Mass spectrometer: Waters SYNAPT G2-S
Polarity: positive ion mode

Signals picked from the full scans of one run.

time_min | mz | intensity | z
6.36 | 849.1498 | 4.1e3 | -
6.36 | 847.2384 | 3.7e3 | -
6.42 | 846.7483 | 4.9e3 | -
6.42 | 758.3994 | 4.7e3 | -
6.42 | 847.3270 | 4.6e3 | -
6.42 | 848.7883 | 4.0e3 | -
6.51 | 848.2358 | 3.7e3 | -
6.65 | 841.5188 | 2.5e3 | -
6.72 | 849.1131 | 2.2e3 | -
6.80 | 841.1821 | 5.9e3 | -
6.80 | 799.4080 | 5.5e3 | -
6.86 | 113.9638 | 3.4e3 | -
6.86 | 799.4588 | 3.0e3 | -
6.86 | 782.2810 | 2.4e3 | 2
6.92 | 822.9512 | 2.9e3 | -
7.01 | 624.3626 | 3.1e3 | -
7.01 | 137.9878 | 2.1e3 | -
7.01 | 846.5621 | 1.6e3 | -
7.07 | 565.3147 | 2.5e3 | -
7.15 | 213.1455 | 4.3e3 | -
7.15 | 275.1648 | 1.8e3 | -
7.15 | 224.1314 | 1.5e3 | -
7.21 | 847.9993 | 1.8e3 | -
7.21 | 118.0865 | 1.7e3 | -
7.29 | 359.2034 | 4.8e3 | -
7.29 | 565.3555 | 3.0e3 | -
7.29 | 577.3551 | 2.7e3 | -
7.29 | 253.1525 | 2.2e3 | -
7.29 | 231.1390 | 2.1e3 | -
7.29 | 217.1046 | 1.3e3 | -
7.29 | 184.8858 | 1.3e3 | -
7.35 | 815.5102 | 2.0e3 | -
7.50 | 609.3501 | 6.1e3 | -
7.50 | 576.8721 | 5.6e3 | -
7.50 | 568.3595 | 5.3e3 | -
7.50 | 591.3715 | 4.1e3 | -
7.50 | 170.0965 | 1.4e3 | -
7.56 | 271.1886 | 6.0e3 | -
7.56 | 574.6704 | 6.0e3 | 3
7.56 | 432.2502 | 5.5e3 | -
7.56 | 707.4445 | 4.0e3 | -
7.56 | 770.4565 | 2.9e3 | -
7.56 | 117.9597 | 2.0e3 | -
7.56 | 261.1466 | 1.7e3 | -
7.56 | 413.2651 | 1.6e3 | -
7.64 | 417.2445 | 4.2e3 | -
7.79 | 461.2699 | 6.0e3 | -
7.79 | 483.2835 | 5.1e3 | -
7.79 | 684.1619 | 4.9e3 | -
7.79 | 547.3420 | 4.1e3 | -
7.79 | 439.2572 | 2.9e3 | -
7.85 | 115.9642 | 4.5e3 | -
7.91 | 641.4061 | 5.2e3 | -
7.91 | 141.9836 | 3.6e3 | -
8.00 | 100.9570 | 5.6e3 | -
9.94 | 763.6853 | 5.8e3 | -
10.09 | 809.1164 | 6.2e3 | -
10.09 | 804.7160 | 5.3e3 | -
10.09 | 825.7242 | 4.9e3 | -
10.17 | 797.3047 | 6.2e3 | -
10.17 | 817.5053 | 6.1e3 | -
10.23 | 841.5559 | 6.1e3 | -
10.32 | 770.9884 | 6.0e3 | -
10.32 | 664.4226 | 5.9e3 | -
10.32 | 840.0393 | 5.4e3 | -
10.32 | 826.0213 | 5.1e3 | -
10.38 | 718.4664 | 6.0e3 | -
10.38 | 811.1157 | 5.9e3 | -
10.38 | 791.0980 | 5.8e3 | -
10.38 | 752.2809 | 5.6e3 | -
10.38 | 804.0060 | 5.5e3 | -
10.38 | 725.8637 | 5.3e3 | -
10.38 | 818.3312 | 4.5e3 | -
10.44 | 844.5237 | 6.1e3 | -
10.44 | 744.2663 | 6.1e3 | -
10.44 | 839.0461 | 5.7e3 | -
10.44 | 729.4520 | 5.5e3 | -
10.44 | 849.7353 | 5.4e3 | -
10.44 | 814.9110 | 5.1e3 | -
10.44 | 839.9343 | 5.1e3 | -
10.44 | 807.0132 | 4.2e3 | -
10.52 | 806.1082 | 6.2e3 | -
10.52 | 763.2912 | 5.5e3 | -
10.52 | 775.6943 | 4.6e3 | -
10.52 | 766.8872 | 4.4e3 | -
10.58 | 747.9732 | 5.3e3 | -
10.58 | 797.2946 | 5.1e3 | -
10.58 | 804.9114 | 5.1e3 | -
10.58 | 828.0399 | 5.1e3 | -
10.58 | 689.4411 | 4.8e3 | -
10.58 | 741.6505 | 4.8e3 | -
10.58 | 706.4571 | 4.2e3 | -
10.66 | 783.9059 | 6.0e3 | -
10.66 | 806.0255 | 5.2e3 | -
10.66 | 848.0343 | 4.9e3 | 2
10.66 | 813.3215 | 4.9e3 | -
10.66 | 792.1146 | 4.9e3 | -
10.66 | 814.1185 | 4.5e3 | -
10.66 | 822.3232 | 4.4e3 | -
10.72 | 765.4762 | 5.6e3 | -
10.72 | 758.0859 | 5.6e3 | -
10.72 | 716.4662 | 5.0e3 | -
10.72 | 767.2846 | 4.8e3 | -
10.72 | 792.4941 | 4.8e3 | -
10.72 | 768.8942 | 4.2e3 | -
10.72 | 763.9825 | 4.1e3 | -
10.72 | 714.9639 | 3.7e3 | -
10.81 | 682.4336 | 6.0e3 | 1
10.81 | 828.5216 | 5.7e3 | -
10.81 | 674.4257 | 5.3e3 | -
10.81 | 769.8941 | 5.2e3 | -
10.81 | 665.4213 | 5.1e3 | -
10.81 | 795.0181 | 5.0e3 | -
10.81 | 775.0984 | 5.0e3 | -
10.81 | 673.4283 | 4.7e3 | -
10.81 | 757.6905 | 4.7e3 | -
10.81 | 770.2817 | 4.7e3 | -
10.81 | 739.4606 | 4.6e3 | -
10.81 | 785.0024 | 4.5e3 | -
10.81 | 783.1087 | 4.4e3 | -
10.81 | 824.3424 | 4.3e3 | -
10.81 | 723.1262 | 4.1e3 | -
10.81 | 773.9047 | 4.1e3 | -
10.81 | 794.9191 | 3.9e3 | -
10.87 | 728.2731 | 6.0e3 | -
10.87 | 719.4513 | 5.9e3 | -
10.87 | 847.5484 | 5.5e3 | -
10.87 | 694.4333 | 5.3e3 | -
10.87 | 787.8995 | 5.2e3 | -
10.87 | 826.5415 | 5.1e3 | -
10.87 | 822.0288 | 4.7e3 | -
10.87 | 822.1265 | 4.2e3 | -
10.87 | 741.9738 | 3.9e3 | -
10.93 | 681.4341 | 5.8e3 | -
10.93 | 799.3111 | 5.2e3 | -
10.93 | 778.4868 | 5.1e3 | -
10.93 | 816.1233 | 4.9e3 | -
10.93 | 751.8876 | 4.3e3 | -
10.93 | 770.0902 | 4.2e3 | -
10.93 | 758.3067 | 4.1e3 | -
10.93 | 721.9662 | 3.7e3 | -
10.93 | 790.5230 | 3.5e3 | -
11.01 | 787.5182 | 5.8e3 | -
11.01 | 758.6799 | 5.4e3 | -
11.01 | 740.2794 | 5.2e3 | -
11.01 | 845.5333 | 4.8e3 | -
11.01 | 755.4685 | 4.7e3 | -
11.01 | 785.9103 | 4.5e3 | -
11.01 | 779.0923 | 4.5e3 | -
11.01 | 787.6909 | 4.4e3 | -
11.01 | 786.7100 | 4.4e3 | -
11.01 | 815.3339 | 4.1e3 | -
11.01 | 752.8714 | 4.0e3 | -
11.01 | 748.6788 | 4.0e3 | -
11.01 | 757.1476 | 4.0e3 | -
11.01 | 799.9062 | 3.8e3 | -
11.01 | 739.6792 | 3.7e3 | -
11.07 | 782.2895 | 5.9e3 | -
11.07 | 753.4869 | 5.8e3 | -
11.07 | 782.0917 | 5.6e3 | -
11.07 | 798.3178 | 5.2e3 | -
11.07 | 835.5436 | 5.1e3 | -
11.07 | 778.5065 | 3.8e3 | -
11.07 | 718.2840 | 3.6e3 | -
11.07 | 819.1245 | 3.6e3 | -
11.07 | 700.9469 | 3.5e3 | -
11.15 | 718.4640 | 5.3e3 | -
11.15 | 677.4276 | 5.2e3 | -
11.15 | 707.4570 | 5.2e3 | -
11.15 | 732.2653 | 4.9e3 | -
11.15 | 738.8844 | 4.7e3 | -
11.15 | 735.2641 | 4.6e3 | -
11.15 | 836.7391 | 4.5e3 | -
11.15 | 692.4538 | 4.4e3 | -
11.15 | 714.6448 | 4.2e3 | -
11.15 | 772.6900 | 4.0e3 | -
11.15 | 808.3036 | 3.9e3 | -
11.15 | 699.4559 | 3.6e3 | -
11.15 | 726.9628 | 3.5e3 | -
11.15 | 827.7351 | 3.4e3 | -
11.15 | 666.4292 | 3.4e3 | -
11.15 | 784.4863 | 3.0e3 | -
11.21 | 711.4427 | 6.1e3 | -
11.21 | 684.4400 | 5.4e3 | -
11.21 | 773.4802 | 4.9e3 | -
11.21 | 773.6794 | 4.4e3 | -
11.21 | 826.5342 | 4.3e3 | -
11.21 | 823.3098 | 4.2e3 | -
11.21 | 736.2847 | 4.0e3 | -
11.21 | 755.0812 | 3.8e3 | -
11.21 | 704.4391 | 3.5e3 | -
11.21 | 734.3084 | 3.4e3 | -
11.29 | 813.5113 | 6.0e3 | -
11.29 | 785.2902 | 5.2e3 | -
11.29 | 675.4374 | 5.0e3 | -
11.29 | 782.5030 | 4.9e3 | -
11.29 | 780.9043 | 4.8e3 | -
11.29 | 759.3017 | 4.7e3 | -
11.29 | 704.4644 | 4.6e3 | -
11.29 | 792.7052 | 4.6e3 | -
